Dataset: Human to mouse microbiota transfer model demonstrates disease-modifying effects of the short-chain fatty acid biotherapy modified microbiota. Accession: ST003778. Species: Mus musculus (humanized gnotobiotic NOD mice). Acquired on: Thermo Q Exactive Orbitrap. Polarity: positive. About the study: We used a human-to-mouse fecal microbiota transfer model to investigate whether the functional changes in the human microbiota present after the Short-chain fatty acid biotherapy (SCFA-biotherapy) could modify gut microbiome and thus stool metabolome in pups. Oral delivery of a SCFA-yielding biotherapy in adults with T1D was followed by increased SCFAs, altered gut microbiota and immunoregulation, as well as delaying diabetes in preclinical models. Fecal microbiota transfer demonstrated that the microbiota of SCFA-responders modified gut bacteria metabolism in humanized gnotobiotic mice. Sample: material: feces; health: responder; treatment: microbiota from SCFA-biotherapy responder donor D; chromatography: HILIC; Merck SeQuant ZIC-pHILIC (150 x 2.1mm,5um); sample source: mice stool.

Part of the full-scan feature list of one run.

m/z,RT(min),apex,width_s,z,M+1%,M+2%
138.0552,5.96,1.6e6,26,-,-,-
277.1183,5.96,1.6e6,29,-,-,-
338.1592,5.96,1.6e6,28,-,-,-
366.1546,5.96,1.5e6,42,-,-,-
303.1343,5.96,1.4e6,35,-,-,-
249.1255,5.96,1.4e6,10,-,-,-
239.1027,5.96,1.4e6,52,-,-,-
344.1828,5.96,1.3e6,15,-,-,-
246.1236,5.96,1.3e6,17,-,-,-
378.1183,5.96,1.2e6,50,-,-,-
230.1390,5.96,1.2e6,45,-,-,-
359.1812,5.96,1.1e6,33,-,-,-
215.0921,5.96,1.1e6,65,-,-,-
343.1610,5.96,1.1e6,51,-,-,-
195.1232,5.97,5.5e6,8,-,-,-
268.1178,5.97,3.2e6,61,-,-,-
324.1436,5.97,3.1e6,22,-,-,-
240.0871,5.97,2.4e6,64,-,-,-
284.1121,5.97,2.2e6,62,-,-,-
285.1441,5.97,1.7e6,12,-,-,-
258.0790,5.97,1.3e6,11,-,-,-
210.0765,5.99,3.2e6,10,-,-,-
248.0920,5.99,2.2e6,32,-,-,-
252.1231,5.99,2.1e6,46,-,-,-
204.1235,5.99,1.9e6,27,-,-,-
288.1432,5.99,1.9e6,73,-,-,-
253.1184,5.99,1.8e6,25,-,-,-
144.0658,5.99,1.6e6,22,-,-,-
394.1501,5.99,1.4e6,24,-,-,-
299.1600,5.99,1.3e6,18,-,-,-
302.1225,5.99,1.3e6,53,-,-,-
408.1667,5.99,1.2e6,16,-,-,-
305.1135,5.99,1.2e6,9,-,-,-
264.1233,6.00,2.0e6,72,-,-,-
354.1543,6.00,2.0e6,40,-,-,-
325.0916,6.00,1.5e6,19,-,-,-
228.0693,6.00,1.3e6,80,-,-,-
328.1384,6.00,1.2e6,39,-,-,-
284.1481,6.00,1.2e6,75,-,-,-
276.1448,6.00,1.2e6,16,-,-,-
327.1069,6.00,1.1e6,24,-,-,-
229.1550,6.02,5.3e6,82,-,-,-
238.1078,6.02,3.5e6,37,-,-,-
242.1025,6.02,3.0e6,75,-,-,-
222.0766,6.02,2.9e6,86,-,-,-
224.0921,6.02,2.9e6,58,-,-,-
322.1276,6.02,2.6e6,26,-,-,-
316.1383,6.02,2.4e6,14,-,-,-
198.0767,6.02,2.4e6,63,-,-,-
241.1181,6.02,2.2e6,108,-,-,-
339.1551,6.02,2.0e6,37,-,-,-
152.0709,6.02,1.9e6,36,-,-,-
314.1229,6.02,1.9e6,24,-,-,-
300.1434,6.02,1.4e6,56,-,-,-
165.0549,6.02,1.4e6,40,-,-,-
167.0818,6.02,1.3e6,33,-,-,-
302.1365,6.02,1.3e6,48,-,-,-
312.1922,6.02,1.3e6,31,-,-,-
217.1185,6.02,1.2e6,45,-,-,-
301.1395,6.02,1.2e6,31,-,-,-
178.0866,6.02,1.1e6,15,-,-,-
186.0766,6.03,4.8e6,85,-,-,-
256.1181,6.03,4.6e6,47,-,-,-
286.1411,6.03,4.5e6,65,-,-,-
200.0923,6.03,4.3e6,121,-,-,-
310.1284,6.03,4.3e6,59,-,-,-
258.1339,6.03,4.0e6,95,-,-,-
266.1024,6.03,3.7e6,64,-,-,-
267.1342,6.03,3.0e6,97,-,-,-
292.1177,6.03,3.0e6,86,-,-,-
252.0867,6.03,3.0e6,53,-,-,-
342.1540,6.03,2.8e6,23,-,-,-
255.1336,6.03,2.7e6,106,-,-,-
282.1325,6.03,2.6e6,54,-,-,-
170.0816,6.03,2.5e6,65,-,-,-
218.1027,6.03,2.4e6,48,-,-,-
260.1133,6.03,2.2e6,24,-,-,-
337.1396,6.03,2.1e6,21,-,-,-
308.1118,6.03,2.1e6,24,-,-,-
282.0968,6.03,2.1e6,46,-,-,-
237.1237,6.03,1.9e6,62,-,-,-
340.1387,6.03,1.9e6,23,-,-,-
307.1287,6.03,1.8e6,17,-,-,-
234.1340,6.03,1.5e6,33,-,-,-
332.1133,6.03,1.4e6,33,-,-,-
281.1135,6.03,1.3e6,30,-,-,-
257.1135,6.03,1.3e6,76,-,-,-
261.1233,6.03,1.2e6,13,-,-,-
232.1546,6.03,1.1e6,13,-,-,-
268.1300,6.03,1.1e6,50,-,-,-
215.1027,6.03,1.1e6,46,-,-,-
130.0865,6.05,3.1e6,42,-,-,-
194.0818,6.05,2.0e6,50,-,-,-
338.1230,6.05,1.9e6,30,-,-,-
229.1185,6.05,1.9e6,90,-,-,-
315.1553,6.05,1.9e6,21,-,-,-
132.1021,6.05,1.6e6,59,-,-,-
104.0707,6.05,1.4e6,51,-,-,-
192.0688,6.05,1.4e6,34,-,-,-
183.0657,6.05,1.3e6,83,-,-,-
192.0871,6.05,1.2e6,60,-,-,-
294.0971,6.06,4.5e6,90,-,-,-
218.0927,6.06,2.2e6,35,-,-,-
287.1607,6.06,1.6e6,49,-,-,-
231.1343,6.06,1.5e6,72,-,-,-
128.0708,6.06,1.3e6,54,-,-,-
276.1221,6.06,1.2e6,44,-,-,-
203.0919,6.06,1.2e6,74,-,-,-
100.0658,6.08,2.5e6,5,-,-,-
116.0707,6.09,3.0e6,79,-,-,-
263.1029,6.09,1.9e6,38,-,-,-
166.0866,6.09,1.5e6,51,-,-,-
271.1122,6.09,1.2e6,48,-,-,-
323.1239,6.09,1.2e6,70,-,-,-
296.1127,6.11,3.1e6,98,-,-,-
174.1129,6.11,2.9e6,115,-,-,-
295.1289,6.11,2.1e6,73,-,-,-
326.1590,6.11,2.0e6,9,-,-,-
270.1337,6.11,1.9e6,63,-,-,-
273.0660,6.11,1.7e6,52,-,-,-
228.1597,6.11,1.3e6,14,-,-,-
283.1078,6.11,1.3e6,40,-,-,-
227.0920,6.11,1.2e6,76,-,-,-
243.0869,6.12,4.1e6,97,-,-,-
269.1131,6.12,3.7e6,22,-,-,-
352.1376,6.12,3.3e6,92,-,-,-
202.1079,6.12,2.4e6,72,-,-,-
312.1433,6.12,1.8e6,25,-,-,-
154.0865,6.12,1.7e6,33,-,-,-
264.0866,6.12,1.7e6,30,-,-,-
262.1292,6.12,1.6e6,18,-,-,-
259.1287,6.12,1.3e6,30,-,-,-
207.0658,6.12,1.1e6,55,-,-,-
254.1501,6.14,5.5e6,46,-,-,-
283.1416,6.14,4.6e6,64,-,-,-
196.0973,6.14,4.2e6,74,-,-,-
281.1498,6.14,3.6e6,64,-,-,-
244.1183,6.14,3.4e6,63,-,-,-
100.0638,6.14,2.9e6,4,-,-,-
228.1234,6.14,2.4e6,95,-,-,-
324.1577,6.14,2.4e6,22,-,-,-
156.0658,6.14,2.2e6,89,-,-,-
232.1183,6.14,2.0e6,56,-,-,-
326.1232,6.14,1.7e6,9,-,-,-
100.0891,6.14,1.4e6,7,-,-,-
355.1502,6.14,1.4e6,20,-,-,-
273.1450,6.14,1.2e6,60,-,-,-
190.1078,6.15,2.4e6,60,-,-,-
100.0686,6.15,2.2e6,19,-,-,-
262.1075,6.15,1.8e6,66,-,-,-
111.0442,6.15,1.7e6,66,-,-,-
201.0762,6.15,1.7e6,29,-,-,-
216.0870,6.15,1.6e6,70,-,-,-
272.1611,6.15,1.2e6,17,-,-,-
100.0809,6.17,2.4e6,9,-,-,-
100.0873,6.17,2.2e6,10,-,-,-
364.1386,6.17,2.0e6,78,-,-,-
338.1385,6.17,1.4e6,26,-,-,-
140.0709,6.18,2.3e6,68,-,-,-
168.1135,6.18,1.8e6,69,-,-,-
217.0642,6.18,1.3e6,26,-,-,-
158.0815,6.20,5.0e6,68,-,-,-
213.0743,6.20,2.0e6,92,-,-,-
246.0975,6.20,1.5e6,79,-,-,-
225.1235,6.21,3.5e6,99,-,-,-
100.0689,6.21,2.1e6,5,-,-,-
259.0751,6.23,1.3e6,17,-,-,-
351.1691,6.23,1.1e6,9,-,-,-
260.1609,6.26,1.9e6,27,-,-,-
226.1190,6.27,1.8e6,93,-,-,-
334.1286,6.27,1.1e6,28,-,-,-
141.1137,6.30,1.5e6,24,-,-,-
387.1879,6.32,1.2e6,22,-,-,-
256.1298,6.33,1.7e6,59,-,-,-
285.1573,6.36,2.6e6,56,-,-,-
237.0869,6.36,1.4e6,79,-,-,-
219.1345,6.36,1.1e6,70,-,-,-
100.0643,6.42,2.5e6,8,-,-,-
168.0659,6.42,1.3e6,50,-,-,-
212.1039,6.44,2.2e6,72,-,-,-
255.0439,6.44,1.2e6,14,-,-,-
192.1387,6.44,1.1e6,81,-,-,-
277.0474,6.46,1.5e6,33,-,-,-
100.0874,6.47,2.7e6,8,-,-,-
309.1443,6.49,1.8e6,25,-,-,-
374.1443,6.50,1.1e6,14,-,-,-
225.0762,6.52,2.6e6,67,-,-,-
281.0919,6.52,2.2e6,46,-,-,-
180.0659,6.52,1.8e6,91,-,-,-
285.0759,6.53,1.8e6,44,-,-,-
329.1345,6.53,1.2e6,50,-,-,-
563.1376,6.55,5.0e6,23,1,34,-
270.0975,6.55,4.2e6,88,-,-,-
171.1131,6.55,3.5e6,87,-,-,-
266.1247,6.55,2.4e6,78,-,-,-
211.1080,6.55,2.3e6,69,-,-,-
183.1133,6.55,1.6e6,79,-,-,-
100.1015,6.55,1.2e6,37,-,-,-
134.0814,6.56,2.7e6,61,-,-,-
559.4553,6.56,1.2e6,95,-,-,-
